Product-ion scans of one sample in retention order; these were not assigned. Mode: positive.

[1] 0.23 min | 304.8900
122.924 100
265.023 16
170.996 11
189.007 11
124.923 11
236.905 9
162.991 8
173.029 7
158.996 7
144.981 7

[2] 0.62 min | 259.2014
259.205 100
84.081 54
130.086 40
175.144 34
242.178 28
158.092 18
70.065 17
86.096 16
58.066 16
200.128 15

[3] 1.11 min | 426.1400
139.039 100
123.044 59
140.043 50
141.044 34
124.048 26
293.091 25
165.055 20
292.089 17
133.067 16
147.044 12

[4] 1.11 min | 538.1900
303.085 100
151.039 27
304.089 19
139.041 6
303.053 5
181.052 5
285.080 4
123.045 4

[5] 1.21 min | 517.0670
343.997 100
345.002 29
362.008 14
265.991 12
264.979 10
277.986 8
476.040 8
314.993 8
325.000 7
334.014 7

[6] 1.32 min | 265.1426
175.075 100
135.081 96
203.107 61
187.112 61
119.086 60
161.096 58
247.133 58
175.114 54
201.128 48
159.117 47

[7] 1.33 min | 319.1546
277.129 100
319.152 77
302.124 56
259.118 20
278.131 17
84.081 16
303.133 10
231.076 8
233.143 7
128.072 7

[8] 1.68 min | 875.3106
501.158 100
397.146 26
502.161 24
398.150 5
501.089 4

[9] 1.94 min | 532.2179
473.144 100
474.148 31
275.091 25
532.218 16
265.085 11
231.065 8
297.111 8
342.109 7
325.106 6
143.034 5

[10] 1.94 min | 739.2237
461.142 100
462.145 20
301.072 18
205.050 12
431.132 10

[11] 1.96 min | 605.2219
181.049 100
605.220 41
182.053 17
167.070 12
209.081 10
177.055 9
199.060 8
227.092 7
443.167 7
325.091 6

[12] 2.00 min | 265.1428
265.147 100
249.112 69
193.086 49
111.044 39
175.078 31
159.080 28
147.080 24
119.086 19
159.117 19
105.070 17

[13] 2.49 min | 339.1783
339.177 100
99.044 9
84.081 7
109.065 7
123.081 6
267.157 6
137.060 6
95.049 6
153.093 6
126.091 5

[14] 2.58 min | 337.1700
164.070 100
182.081 86
165.074 11
183.085 11
124.076 9
136.076 9

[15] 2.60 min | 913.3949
359.158 100
360.160 16
204.066 14
577.224 13
335.151 9
181.052 8
333.135 8
603.213 7
167.072 6
335.185 6

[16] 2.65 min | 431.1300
431.131 100
99.044 15
84.081 13
109.066 11
95.049 10
209.120 10
151.075 9
126.092 9
183.104 8
204.042 8

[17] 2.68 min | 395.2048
395.205 100
125.098 5
95.049 4
272.131 4
99.044 4
123.080 3
209.117 3
107.085 3
93.070 3
377.198 3

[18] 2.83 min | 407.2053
407.206 100
389.194 9
206.081 9
99.045 8
266.102 8
109.065 7
181.050 7
126.092 6
89.060 6
123.081 6

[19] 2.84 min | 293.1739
124.076 100
99.044 92
181.050 89
293.177 79
107.086 70
125.060 68
123.080 67
109.065 63
121.029 61
147.117 60

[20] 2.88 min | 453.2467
329.172 100
286.154 28
330.176 28
328.165 13
287.159 7

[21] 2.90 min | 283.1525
283.151 100
265.143 43
99.044 37
223.133 32
247.132 23
231.138 20
101.060 17
205.122 17
191.106 16
137.096 14

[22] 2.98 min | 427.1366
427.138 100
99.044 26
123.080 23
95.049 22
230.058 22
109.065 22
125.096 20
232.071 18
85.065 17
135.081 16

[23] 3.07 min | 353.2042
164.070 100
182.081 75
165.074 11
130.065 11
183.085 9
136.076 9
126.091 5

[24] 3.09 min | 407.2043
407.204 100
389.192 11
257.043 10
99.044 10
125.098 10
181.050 10
123.080 8
107.085 7
109.065 7
208.072 7

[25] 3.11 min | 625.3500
468.249 100
344.172 89
593.332 52
469.253 33
301.153 33
343.165 29
594.336 26
345.176 22
467.237 13
180.102 11

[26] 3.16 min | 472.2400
180.102 100
347.160 29
303.169 23
181.105 12
348.163 7
168.065 6
124.076 6
304.172 5

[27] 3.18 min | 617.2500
202.084 100
190.084 64
148.073 48
492.247 40
315.167 37
327.167 20
203.087 16
367.163 12
493.249 12
158.094 11

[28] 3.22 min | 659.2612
181.049 100
107.049 18
137.060 13
182.053 9
199.060 5
167.070 5
155.070 5
187.112 5
534.265 4

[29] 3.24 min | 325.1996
99.044 100
123.080 74
109.065 65
183.102 63
81.070 58
71.049 58
125.096 57
119.086 54
107.085 53
291.163 53

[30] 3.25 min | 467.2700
467.266 100
125.096 17
351.178 16
251.125 15
99.044 15
107.085 12
344.173 11
299.141 11
109.065 10
123.080 10

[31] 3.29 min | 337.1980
337.198 100
306.205 9
107.087 9
125.096 9
109.065 9
99.044 7
123.082 7
71.049 7
153.091 7
95.086 7

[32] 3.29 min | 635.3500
387.191 100
388.194 24
464.218 22
465.223 20
466.232 14
589.301 12
511.268 12
358.151 10
348.207 9
510.263 9

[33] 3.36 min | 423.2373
423.242 100
123.044 32
99.044 30
109.065 26
267.120 26
123.081 23
111.080 21
107.085 21
95.085 19
231.126 18

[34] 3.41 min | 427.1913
427.193 100
99.044 11
125.096 10
267.120 9
183.063 9
139.075 8
211.094 8
59.049 8
123.080 7
149.096 6

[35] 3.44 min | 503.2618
503.262 100
125.096 23
99.044 19
123.080 19
107.085 16
95.049 15
227.127 14
149.096 12
95.086 12
109.066 11

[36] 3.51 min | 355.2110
125.096 100
355.215 83
137.060 83
165.090 80
95.085 71
81.070 70
139.076 70
99.044 69
123.080 68
203.070 65

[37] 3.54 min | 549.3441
300.181 100
299.174 41
549.344 28
301.186 25
425.266 12
424.259 9
426.272 5

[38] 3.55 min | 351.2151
351.220 100
183.102 30
209.117 25
99.044 24
293.174 21
95.085 21
107.085 20
125.096 19
81.070 18
93.070 18

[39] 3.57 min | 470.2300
301.154 100
302.157 22
102.091 10
125.096 5
99.044 5
309.153 4
84.081 4

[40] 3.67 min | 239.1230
105.033 100
163.075 94
59.050 86
164.079 14
106.037 8
117.091 5
57.034 5
60.053 4

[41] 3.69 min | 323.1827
95.085 100
99.044 99
95.049 90
153.091 77
135.081 76
109.065 75
107.086 72
93.071 68
81.070 67
137.096 64

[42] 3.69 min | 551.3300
551.324 100
137.060 28
125.096 26
131.050 26
107.087 23
138.093 22
184.076 20
163.077 19
227.131 19
151.077 18

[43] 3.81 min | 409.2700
409.264 100
257.043 67
125.096 66
99.044 59
107.085 46
123.080 41
93.070 34
97.065 33
127.112 33
149.098 32

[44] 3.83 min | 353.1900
99.044 100
209.117 96
81.070 82
125.096 70
95.085 66
107.085 65
109.065 62
99.080 61
123.080 59
183.101 56

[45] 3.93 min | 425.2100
99.044 100
107.086 92
125.096 83
95.085 82
123.080 69
59.050 66
83.049 62
165.091 62
109.065 60
81.070 57

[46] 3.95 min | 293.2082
209.117 100
107.085 88
123.080 87
99.044 85
95.085 83
95.049 78
93.070 75
127.112 70
149.096 67
81.070 66

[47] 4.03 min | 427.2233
125.096 100
133.065 99
99.044 95
107.086 88
393.225 87
123.081 69
127.112 66
375.215 63
137.096 61
71.049 61

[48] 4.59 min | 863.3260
177.055 100
145.029 36
137.060 22
178.058 13
151.075 9
203.107 8
81.034 5
175.076 5
189.094 5
163.078 4

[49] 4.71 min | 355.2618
309.257 100
95.086 69
109.101 64
81.070 63
125.096 61
145.101 58
107.085 50
97.102 40
149.134 40
121.101 38

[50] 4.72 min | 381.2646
381.268 100
107.085 16
95.085 15
81.070 14
99.044 14
99.080 11
109.102 11
121.103 10
125.096 10
109.065 10

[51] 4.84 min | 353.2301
81.070 100
95.085 94
125.097 85
109.101 80
121.101 69
93.070 68
99.080 67
107.087 64
71.086 61
123.080 58

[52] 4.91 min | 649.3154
337.104 100
649.317 15
249.109 11
227.127 5
125.096 4

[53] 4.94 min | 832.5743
299.257 100
440.277 25
62.060 22
300.260 22
422.266 19
441.281 7
268.263 7
379.224 5
155.010 5
227.127 5

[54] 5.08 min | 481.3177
481.319 100
95.085 49
81.070 45
125.096 40
109.101 40
107.085 38
151.112 36
71.086 33
121.101 30
341.305 28

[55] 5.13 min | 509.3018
95.085 100
125.098 98
81.070 90
107.085 89
121.101 80
109.102 77
93.070 71
100.076 61
184.073 59
142.026 58

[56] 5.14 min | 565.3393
565.342 100
125.096 81
95.085 74
81.070 68
107.085 67
109.101 61
97.101 58
123.080 48
93.070 43
227.127 43

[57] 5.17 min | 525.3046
525.302 100
125.096 16
341.304 14
95.085 14
109.101 13
81.070 11
281.171 11
116.071 11
97.101 11
71.086 10

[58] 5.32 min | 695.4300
125.096 100
695.426 91
107.086 84
95.086 81
97.101 78
109.101 72
227.131 68
83.086 56
93.070 54
123.081 54

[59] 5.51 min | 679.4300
679.435 100
125.096 53
95.085 47
81.070 46
109.101 44
107.085 42
97.101 40
93.070 38
227.128 35
83.086 32

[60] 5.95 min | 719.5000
719.505 100
435.242 15
57.071 9
71.086 8
459.952 8
87.044 7
65.042 6
76.052 5

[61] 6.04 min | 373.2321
90.976 100
327.226 78
328.230 22
158.965 4

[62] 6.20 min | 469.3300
104.992 100
469.336 62
90.977 13
323.124 9
200.803 8
336.353 8
52.946 6

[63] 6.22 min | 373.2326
90.977 100
327.226 84
328.236 24
158.965 4

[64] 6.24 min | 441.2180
90.977 100
327.226 71
373.232 56
374.243 19
328.235 8
158.966 6

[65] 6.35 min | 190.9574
108.904 100
149.931 67
167.941 19
149.084 6
133.065 5

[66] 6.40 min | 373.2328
90.976 100
327.226 97
328.230 23
373.236 22
158.965 4

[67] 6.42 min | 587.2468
519.261 100
520.264 35
113.072 5
521.279 4

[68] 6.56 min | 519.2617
519.261 100
315.191 19
90.977 6
343.225 4
363.174 3
186.129 3
395.228 3
219.129 3
55.985 2
60.030 2

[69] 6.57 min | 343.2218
343.222 100
90.977 18
107.967 10
299.200 7
297.152 4
163.077 4
90.972 3

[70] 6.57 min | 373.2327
327.226 100
90.976 97
328.230 25
373.235 24

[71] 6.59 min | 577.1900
90.976 100
373.233 92
327.227 88
328.233 13
374.240 12
441.225 10
323.327 8
320.078 7
119.137 7
329.980 6

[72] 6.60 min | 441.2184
327.226 100
90.977 95
373.232 72
328.236 23
374.241 18
59.061 13
158.965 8
91.923 4
254.819 4

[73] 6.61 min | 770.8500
226.951 100
90.977 52
158.964 47
294.943 17
362.929 7
519.827 5
59.050 4
440.362 4

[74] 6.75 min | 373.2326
90.977 100
327.226 98
373.236 19
328.229 19

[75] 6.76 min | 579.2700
164.920 100
142.940 16
90.977 12

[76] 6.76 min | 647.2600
164.920 100
232.908 40
142.939 29
90.977 13

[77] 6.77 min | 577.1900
164.920 100
327.226 99
373.232 99
90.977 83
328.234 24
374.237 17
142.939 11
73.029 9
208.208 6
99.023 6

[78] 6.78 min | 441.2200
327.227 100
90.977 92
373.232 73
374.237 26
328.236 20
59.061 20
158.965 4
271.158 4

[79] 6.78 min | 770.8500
226.951 100
90.977 78
158.964 78
294.943 8
362.930 5
457.221 4

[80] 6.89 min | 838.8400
226.951 100
158.964 65
90.977 65
362.933 17
430.919 6
294.941 6
417.399 5
203.018 5
142.940 5
698.756 5

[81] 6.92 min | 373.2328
327.226 100
90.977 97
373.237 23
328.230 22

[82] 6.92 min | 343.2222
343.222 100
299.200 23
90.977 22
107.968 16
89.060 5
151.819 4
163.077 4
197.118 3

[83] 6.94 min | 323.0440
255.057 100
90.977 34
256.063 9
83.086 8
189.052 8
120.988 6
305.214 5
57.071 5
170.853 5
161.976 4

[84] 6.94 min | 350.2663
350.266 100
304.260 89
311.127 17
283.092 12
311.200 11
305.267 11
90.977 10
215.964 6
210.120 6
56.962 5

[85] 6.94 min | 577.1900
373.233 100
327.226 87
90.976 70
164.922 35
328.236 29
374.242 27
158.965 9
142.939 7
238.954 7
238.912 6

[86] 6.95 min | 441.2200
90.977 100
327.226 88
373.232 83
328.231 21
374.242 17
59.061 17
158.965 6
355.264 5

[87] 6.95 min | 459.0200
255.057 100
90.977 25
256.065 11
323.049 10
120.988 9
237.261 5
448.395 5
282.930 5
261.013 4

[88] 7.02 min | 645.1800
373.233 100
327.226 96
90.977 80
374.243 34
164.922 13
391.169 8
328.238 7
469.672 7
441.221 6

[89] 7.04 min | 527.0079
255.058 100
323.050 27
90.977 22
158.965 10
120.989 8
270.841 7
104.869 7
124.158 6

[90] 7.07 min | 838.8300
226.951 100
158.964 66
90.977 50
294.943 15
73.029 7
362.931 6
227.957 5

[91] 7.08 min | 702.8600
226.951 100
158.964 77
90.977 77
294.938 12
362.933 9
226.931 5
227.956 4

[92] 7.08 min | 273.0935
273.094 100
150.103 4
233.079 3
201.166 1
69.071 1
193.905 1
97.950 1

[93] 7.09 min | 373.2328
327.226 100
90.977 95
373.235 19
328.229 18

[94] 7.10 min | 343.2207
343.222 100
90.977 20
299.200 15
107.968 5
292.677 3
275.129 3
294.275 3
244.987 3
302.842 3
65.911 2

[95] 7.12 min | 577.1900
373.232 100
327.226 92
90.976 70
374.242 30
328.235 12
158.965 8
73.029 7
164.922 7
50.918 4

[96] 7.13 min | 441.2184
327.226 100
90.976 98
373.232 92
328.235 24
374.243 21
59.061 15
158.966 5

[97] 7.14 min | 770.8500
226.951 100
158.964 79
90.976 77
294.937 15
362.933 9

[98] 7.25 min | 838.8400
226.956 100
158.967 55
90.978 46
362.933 15
294.944 14
430.919 5

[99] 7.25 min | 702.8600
226.951 100
158.964 72
90.977 72
294.939 13
362.931 6
226.931 6

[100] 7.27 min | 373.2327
90.977 100
327.226 99
373.235 27
328.230 24

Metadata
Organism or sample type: Homo sapiens
MS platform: Q Exactive
Study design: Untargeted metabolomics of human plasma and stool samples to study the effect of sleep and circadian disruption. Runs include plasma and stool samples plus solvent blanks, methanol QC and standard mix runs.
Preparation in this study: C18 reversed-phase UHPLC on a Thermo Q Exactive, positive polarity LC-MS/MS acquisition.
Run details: method: C18 RP-UHPLC, positive mode, Q Exactive; material: feces
Data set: ONR HumanStudy
Tags: Sleep
